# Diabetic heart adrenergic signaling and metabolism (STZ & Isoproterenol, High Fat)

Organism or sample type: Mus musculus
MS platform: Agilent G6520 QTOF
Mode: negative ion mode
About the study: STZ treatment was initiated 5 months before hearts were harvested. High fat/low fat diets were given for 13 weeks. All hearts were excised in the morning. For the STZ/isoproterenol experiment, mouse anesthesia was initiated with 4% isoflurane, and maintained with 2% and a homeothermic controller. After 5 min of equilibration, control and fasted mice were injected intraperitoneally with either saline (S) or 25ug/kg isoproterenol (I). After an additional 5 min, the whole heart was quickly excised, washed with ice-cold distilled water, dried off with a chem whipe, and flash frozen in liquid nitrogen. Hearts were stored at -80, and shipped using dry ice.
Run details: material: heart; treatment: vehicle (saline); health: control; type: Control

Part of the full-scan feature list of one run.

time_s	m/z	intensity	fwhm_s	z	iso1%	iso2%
536	1021.062	1.3e4	40	1	32	46
536	121.023	4.9e3	9	1	14	-
537	896.051	2.8e4	42	1	28	40
538	771.039	4.4e4	46	1	22	33
539	646.027	1.4e4	45	-	-	-
540	118.045	5.3e3	38	-	-	-
541	396.004	9.8e3	49	-	-	-
542	918.031	1.2e4	16	1	26	39
542	1043.043	8.0e3	16	1	30	-
542	190.045	7.1e3	12	-	-	-
543	521.016	6.0e4	51	1	15	20
543	668.008	6.7e3	15	1	21	29
544	793.020	2.4e4	15	1	22	33
544	957.572	9.4e3	36	1	60	27
545	940.011	6.8e3	12	1	30	39
545	1065.024	5.5e3	12	1	42	44
546	270.993	1.9e5	23	1	7	10
546	542.997	3.8e4	14	1	15	20
546	166.010	2.8e4	11	-	-	-
547	815.001	1.4e4	11	1	21	35
548	417.986	4.0e4	15	1	11	17
548	909.522	1.4e4	40	1	55	-
548	836.984	8.9e3	9	1	23	31
549	564.978	2.9e4	12	1	15	21
550	711.970	1.2e4	10	1	17	27
550	858.963	6.8e3	9	1	24	39
551	328.950	4.6e3	17	-	-	-
552	439.039	1.9e4	15	1	16	12
553	586.032	6.4e3	13	1	24	19
553	196.020	6.2e3	13	1	10	-
553	475.942	5.9e3	11	1	18	56
554	181.957	1.4e4	33	-	-	-
554	151.995	1.0e4	12	1	6	-
556	292.047	6.7e4	22	1	10	6
556	178.010	2.4e4	13	1	7	7
556	314.028	9.3e3	25	1	12	8
556	607.086	5.0e3	14	1	29	17
557	496.996	6.6e3	14	-	-	-
557	183.955	5.4e3	37	-	-	-
558	131.076	1.8e4	23	1	7	-
558	350.004	1.0e4	20	1	12	40
559	460.093	1.4e4	17	1	18	10
559	174.080	1.1e4	23	-	-	-
559	518.050	7.0e3	18	-	-	-
560	145.055	4.5e5	27	1	7	1
561	127.045	5.2e4	27	-	-	-
562	481.147	9.6e3	15	-	-	-
562	539.111	6.2e3	19	-	-	-
563	313.101	7.4e4	18	1	13	2
563	128.030	1.9e4	30	1	8	-
564	203.011	3.6e4	22	1	7	31
564	227.055	1.3e4	26	-	-	-
564	109.035	7.0e3	25	-	-	-
565	335.082	1.6e4	20	-	-	-
565	371.058	1.2e4	18	-	-	-
565	357.064	9.3e3	19	-	-	-
565	503.128	4.7e3	17	-	-	-
566	249.035	5.5e3	21	-	-	-
566	393.039	5.3e3	19	-	-	-
566	373.054	4.7e3	18	-	-	-
567	167.036	7.4e4	25	1	7	-
569	124.988	1.5e4	10	-	-	-
569	207.031	1.1e4	20	-	-	-
570	224.992	9.3e3	25	-	-	-
574	330.955	4.7e3	23	-	-	-
576	568.249	1.5e4	18	1	33	-
586	141.010	1.7e4	56	-	-	-
587	188.930	1.4e4	25	-	-	-
587	524.280	4.9e3	18	-	-	-
589	246.887	6.8e3	23	-	-	-
589	228.922	6.0e3	22	-	-	-
590	122.961	9.0e3	30	-	-	-
592	59.011	6.3e3	50	-	-	-
592	126.005	5.1e3	17	-	-	-
593	104.030	8.7e3	25	1	7	-
606	325.094	6.2e3	30	1	14	-
609	131.039	1.1e4	27	-	-	-
613	212.011	4.6e3	32	-	-	-
615	154.054	3.7e4	33	-	-	-
620	235.029	4.9e3	19	-	-	-
621	94.920	5.6e3	30	-	-	-
622	92.923	8.5e3	32	-	-	-
622	943.478	4.7e3	31	-	-	-
623	886.525	4.3e4	33	-	-	-
625	699.452	1.2e4	23	1	53	43
626	266.792	6.1e3	21	-	-	-
629	885.522	8.4e4	33	-	-	-
629	868.535	1.5e4	31	1	53	50
629	887.528	1.4e4	33	-	-	-
629	268.789	9.5e3	20	-	-	-
629	270.786	6.7e3	19	-	-	-
630	145.044	5.4e4	11	1	8	-
630	300.027	1.2e4	10	-	-	-
632	983.537	8.4e3	5	-	-	-
632	270.964	5.6e3	5	-	-	-
637	188.930	8.6e3	39	-	-	-
639	192.998	5.6e3	16	1	11	-
640	246.887	4.8e3	36	-	-	-
641	108.985	7.7e3	14	1	7	-
642	221.001	1.1e4	16	-	-	-
642	171.019	7.5e3	14	-	-	-
642	223.009	6.8e3	10	-	-	-
642	922.588	6.8e3	13	1	56	18
642	89.019	6.7e3	12	-	-	-
642	148.977	5.9e3	16	-	-	-
643	187.034	1.1e6	15	1	7	2
643	186.037	2.7e5	14	-	-	-
643	115.015	8.1e4	15	1	4	-
643	1009.996	3.4e4	13	1	24	5
643	201.029	3.3e4	9	1	7	3
643	114.018	2.1e4	16	-	-	-
643	111.000	8.7e3	14	-	-	-
644	146.975	7.6e3	11	-	-	-
647	181.041	4.7e3	9	-	-	-
650	137.028	4.8e4	8	1	8	-
653	189.032	1.3e4	7	-	-	-
653	122.961	7.0e3	57	-	-	-
655	965.971	7.0e3	10	1	24	-
660	218.094	2.3e5	11	1	11	2
660	146.075	1.4e4	10	-	-	-
660	445.185	7.3e3	8	1	24	-
660	438.156	6.0e3	11	1	25	9
660	452.161	5.0e3	11	1	33	11
660	254.069	4.8e3	11	1	19	41
660	276.051	4.8e3	11	1	15	41
661	322.065	1.5e4	12	1	22	8
667	309.100	1.6e4	11	1	14	7
670	893.582	6.5e3	135	-	-	-
671	128.029	1.1e5	9	1	6	1
671	150.010	9.6e3	10	1	8	-
672	185.985	5.0e3	10	-	-	-
679	894.568	6.1e3	159	-	-	-
681	892.579	1.2e4	226	-	-	-
691	173.096	1.6e4	26	1	11	-
693	217.073	1.0e4	12	-	-	-
694	131.076	5.4e3	26	1	12	-
696	788.498	5.0e3	218	1	52	24
698	763.486	5.4e3	222	-	-	-
704	762.483	1.1e4	248	-	-	-
710	151.019	1.6e5	14	1	7	1
710	108.015	8.7e3	13	1	6	-
712	225.089	1.3e4	18	1	14	-
733	135.023	8.4e4	9	1	5	1
733	279.041	1.3e4	6	1	12	-
745	245.032	2.2e4	9	-	-	-
752	286.048	1.9e4	9	1	12	8
752	166.010	5.6e3	10	-	-	-
753	179.047	4.6e3	11	-	-	-
755	145.090	1.2e4	29	-	-	-
766	59.011	9.1e3	111	1	6	-
768	138.934	4.6e3	128	-	-	-
779	154.911	6.0e3	87	-	-	-
781	236.851	1.3e4	85	-	-	-
785	220.877	1.0e4	101	-	-	-
797	324.081	5.5e3	11	1	19	-
804	834.502	5.4e3	167	-	-	-
811	137.028	4.9e3	10	-	-	-
825	167.012	1.1e4	10	-	-	-
835	169.977	2.6e4	8	1	5	8
835	154.004	1.1e4	8	1	7	-
835	114.013	4.9e3	10	-	-	-
836	303.011	1.4e4	7	1	13	9
836	287.037	6.6e3	7	1	13	-
837	132.023	1.7e5	10	1	5	1
837	114.997	1.1e4	10	1	9	-
838	376.962	8.0e3	7	1	12	-
838	392.939	7.3e3	5	-	-	-
839	317.026	2.9e4	8	1	14	10
839	301.053	1.3e4	8	1	13	-
839	354.982	1.2e4	6	1	10	16
839	339.008	7.5e3	8	1	11	-
843	146.038	7.1e5	11	1	6	1
843	128.028	9.7e4	11	-	-	-
843	331.041	9.4e4	9	1	11	9
843	102.050	8.3e4	11	1	8	-
843	315.068	3.5e4	9	1	12	-
843	368.996	3.4e4	11	1	15	18
843	353.022	2.3e4	10	1	15	-
843	406.951	1.9e4	11	1	13	-
843	390.978	1.9e4	11	1	14	-
843	129.029	6.8e3	10	1	12	-
844	183.993	6.0e4	15	1	7	8
844	375.004	6.2e3	11	1	17	-
844	575.982	5.1e3	10	1	24	-
845	168.019	2.5e4	15	1	8	-
846	408.950	4.5e3	12	-	-	-
847	239.957	6.0e3	16	1	9	-
848	241.950	4.9e3	16	1	9	44
849	257.923	4.9e3	19	-	-	-
857	220.877	6.2e3	68	-	-	-
858	236.851	6.6e3	52	-	-	-
862	138.934	5.2e3	89	-	-	-
863	428.011	8.1e3	9	1	12	6
863	487.083	4.8e3	10	1	20	-
864	540.035	1.1e4	11	1	22	-
896	245.076	5.0e3	11	-	-	-
903	239.024	5.6e3	10	1	11	-
923	445.037	1.5e4	11	1	17	4
941	306.064	3.3e4	32	1	14	-
942	168.034	6.1e3	18	1	7	-
